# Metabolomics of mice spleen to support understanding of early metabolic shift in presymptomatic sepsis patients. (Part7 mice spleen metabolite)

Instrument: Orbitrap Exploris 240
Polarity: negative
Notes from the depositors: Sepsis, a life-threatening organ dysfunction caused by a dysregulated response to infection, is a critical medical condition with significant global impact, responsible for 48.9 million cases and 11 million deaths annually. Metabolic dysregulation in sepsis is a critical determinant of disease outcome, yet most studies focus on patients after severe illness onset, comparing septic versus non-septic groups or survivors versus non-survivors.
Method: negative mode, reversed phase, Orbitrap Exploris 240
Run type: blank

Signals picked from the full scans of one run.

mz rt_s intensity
154.974 751 3.2e4
611.718 751 2.6e4
237.959 752 3.7e4
790.697 752 3.6e4
218.868 752 3.2e4
202.929 752 3.2e4
561.865 752 2.9e4
404.954 753 2.8e4
101.981 753 4.8e4
233.890 753 4.1e4
165.894 753 4.0e4
672.780 753 3.8e4
624.707 753 3.8e4
407.879 753 3.7e4
339.858 753 2.6e4
466.796 753 2.5e4
309.857 754 4.3e4
231.871 754 4.2e4
365.884 754 3.8e4
748.723 754 3.4e4
544.818 754 3.2e4
384.874 755 3.7e4
507.876 755 3.7e4
285.853 755 3.3e4
860.678 755 3.0e4
191.842 755 2.9e4
236.920 755 2.7e4
238.858 755 2.5e4
132.923 755 4.2e4
550.799 755 4.0e4
328.891 755 3.2e4
592.763 755 2.4e4
397.138 756 4.1e4
86.947 756 3.4e4
225.799 757 5.0e4
199.851 757 4.4e4
284.878 757 4.0e4
330.899 757 3.6e4
143.914 757 3.5e4
235.827 757 3.4e4
